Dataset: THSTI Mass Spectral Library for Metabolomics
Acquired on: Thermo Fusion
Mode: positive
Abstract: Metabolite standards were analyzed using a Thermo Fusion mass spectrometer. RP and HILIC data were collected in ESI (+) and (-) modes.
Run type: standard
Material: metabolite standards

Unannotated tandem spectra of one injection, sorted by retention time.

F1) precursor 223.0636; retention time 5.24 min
strong (>30%): 209.0123 107.8470 126.1513 154.1678

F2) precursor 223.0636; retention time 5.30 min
strong (>30%): 209.0125 78.9952 122.8652 68.9913 115.9349

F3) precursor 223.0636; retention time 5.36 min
strong (>30%): 209.0132 136.0432 126.8299 77.9951

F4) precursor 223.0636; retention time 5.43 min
strong (>30%): 173.5204
medium (5-30%): 216.6313 214.3939 123.0290 90.9862 53.9404 68.2247

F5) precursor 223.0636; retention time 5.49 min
strong (>30%): 173.5221
medium (5-30%): 113.3600 63.7962 209.0130 170.7699 62.1740 77.0397 169.4553 73.1869 114.9278 57.4384 66.7308

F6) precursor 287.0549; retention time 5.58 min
strong (>30%): 197.0598 173.0599 243.0654 215.0705
medium (5-30%): 225.0547 241.0497 242.0578 269.0441 187.0767 169.0662 226.0633
weak (<5%): 198.0645 213.0560 244.0707 174.0643

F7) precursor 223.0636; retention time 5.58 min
strong (>30%): 181.2189 171.0299 111.9288 137.0950

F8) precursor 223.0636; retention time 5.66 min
strong (>30%): 105.8610 93.9856 123.1188 171.1441 98.9770 52.9989

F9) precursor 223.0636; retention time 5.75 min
strong (>30%): 209.0134 208.1795 184.0319 57.0412 147.9812 91.8881 94.0704

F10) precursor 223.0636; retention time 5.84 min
strong (>30%): 209.0120 56.9491 122.0980 58.0226

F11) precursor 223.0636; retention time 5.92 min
strong (>30%): 209.0133 84.9603 117.0751 54.9706 67.9468 104.0217

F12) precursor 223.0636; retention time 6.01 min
strong (>30%): 209.0130 139.9590 105.8653 123.1172 179.1606

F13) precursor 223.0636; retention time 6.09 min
strong (>30%): 84.9604 115.0958 108.0607 69.8803 126.1302

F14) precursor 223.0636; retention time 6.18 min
strong (>30%): 173.5218
medium (5-30%): 84.9604 209.0134 63.7447 68.7494 75.3657 82.6013 138.0287 102.5895 166.7596 83.8071 63.2720

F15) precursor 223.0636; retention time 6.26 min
strong (>30%): 209.0126 78.9743 186.2339 122.0928

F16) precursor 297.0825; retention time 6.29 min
strong (>30%): 283.0314
medium (5-30%): 267.0000 223.7595 54.9480 107.0687

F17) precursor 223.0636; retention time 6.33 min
strong (>30%): 84.9604 149.0242 106.8455 209.0131 169.8892 57.9666

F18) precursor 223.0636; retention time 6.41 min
strong (>30%): 71.9514 198.9994 123.9196 61.0513 63.0901 120.0740

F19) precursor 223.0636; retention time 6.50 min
strong (>30%): 84.9603 140.0616 77.8754 155.0237 55.0486 127.1467 213.1954 175.9343

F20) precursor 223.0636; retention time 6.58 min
strong (>30%): 173.5196
medium (5-30%): 207.2700 209.0125 51.4592 59.1768 161.4962 91.8177 55.7616 146.6337 103.6275 51.5525 90.5278 73.0929 71.0026 57.3589 51.0916 77.5764

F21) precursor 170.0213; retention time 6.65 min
strong (>30%): 93.0576 92.0503

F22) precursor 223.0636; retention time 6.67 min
strong (>30%): 209.0123 145.8687 186.9620 154.8119 66.0904

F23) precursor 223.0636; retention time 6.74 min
strong (>30%): 209.0130 137.0807 175.8665 62.9809 151.8316 70.0364

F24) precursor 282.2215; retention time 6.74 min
strong (>30%): 282.2216 134.0966
medium (5-30%): 211.1365 114.9620 102.0913 196.1817 122.9489 64.9827 158.1924 86.9274 85.8649
weak (<5%): 61.0738

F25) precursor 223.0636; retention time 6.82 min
strong (>30%): 209.0127 138.0640 98.9614 203.0597 207.0705 136.8842 194.1161

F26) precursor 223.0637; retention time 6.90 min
strong (>30%): 207.1810 92.8784 127.9709 150.1712 51.0213 117.0513 62.9769

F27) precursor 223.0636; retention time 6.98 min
strong (>30%): 119.0364 74.8833 136.1200 170.9891 103.9733 133.9580 111.0807

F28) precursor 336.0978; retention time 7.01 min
strong (>30%): 175.0504 263.0817
medium (5-30%): 318.0875 291.0767 290.0926 120.0446 189.0660 147.0554 199.0503 108.0446 336.0980 217.0609 200.0583 245.0557 319.0715 301.0846
weak (<5%): 229.0608 264.0854 275.0816 211.0503 227.0451 176.0535 161.0711 201.0660 319.0923 148.0393 300.0773 162.0789 262.0973 200.0346 132.0444

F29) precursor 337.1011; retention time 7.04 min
strong (>30%): 175.0504 263.0817
medium (5-30%): 120.0446 318.0873 264.0851 147.0555 291.0767 176.0536 290.0925 189.0660 199.0504 108.0446 200.0586 217.0609 319.0912 227.0454 301.0847 292.0799 319.0714
weak (<5%): 337.1014 229.0612 291.0957 211.0504 161.0713 172.0638 148.0396 275.0816 190.0693 262.0976 245.0562 302.0891 201.0652 320.0750 308.1029 171.0555 132.0445

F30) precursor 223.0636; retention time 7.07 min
strong (>30%): 128.0438 130.0353 117.8533 153.1753 130.0285 208.0111

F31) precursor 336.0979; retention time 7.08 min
strong (>30%): 175.0503 263.0816
medium (5-30%): 318.0874 120.0446 290.0925 291.0768 147.0554 189.0660 336.0980 199.0504 217.0609 245.0559 108.0445 301.0847 200.0582 319.0711
weak (<5%): 264.0850 229.0607 275.0823 201.0660 148.0392 211.0499 172.0635 227.0452 319.0917 200.0341 262.0981 300.0771 308.1025 176.0538 161.0711 171.0555 302.0688 132.0446

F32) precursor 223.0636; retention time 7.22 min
strong (>30%): 149.0247 191.9485 180.1087 137.0349 66.0206

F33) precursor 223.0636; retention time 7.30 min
strong (>30%): 173.5225
medium (5-30%): 174.6580 180.4958 85.3430 126.4019 74.2100 94.0040 88.7930 94.1559 61.0430 59.3762 62.7170 146.3284 214.6502

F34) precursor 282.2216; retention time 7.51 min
strong (>30%): 282.2217 134.0975
medium (5-30%): 211.1367 52.0420 66.0565

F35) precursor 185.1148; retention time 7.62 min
strong (>30%): 173.5251
medium (5-30%): 173.5158 88.9532 171.0943 138.5416 119.1321 177.2933 53.6040 138.3172 76.4421 101.4131 103.4496 76.7856 156.4754 82.2375 61.6537 53.7241 66.4406 145.3846

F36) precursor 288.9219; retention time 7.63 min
strong (>30%): 175.0280 157.0174
medium (5-30%): 193.0387
weak (<5%): 257.0721 90.9775 55.9519 63.9252 101.1308 91.0104

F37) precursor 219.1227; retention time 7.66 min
strong (>30%): 203.1444 101.0604
medium (5-30%): 189.7798 84.9604 78.9638

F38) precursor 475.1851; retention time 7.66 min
strong (>30%): 257.0699 275.0805 175.0281 157.0188
medium (5-30%): 193.0396 135.9665 76.8793 362.7710 341.0772 79.0576 223.8281 165.8770
weak (<5%): 258.0758 159.1047

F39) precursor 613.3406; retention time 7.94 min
strong (>30%): 613.3411
weak (<5%): 220.0361 204.1088 262.1962 106.8462 255.1196 238.0856 270.8361

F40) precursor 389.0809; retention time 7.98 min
strong (>30%): 250.0388 206.0490 188.0384
medium (5-30%): 268.0494 232.0282 214.0174 264.0544
weak (<5%): 251.0428 224.0594 220.0646 207.0523 189.0419 269.0530
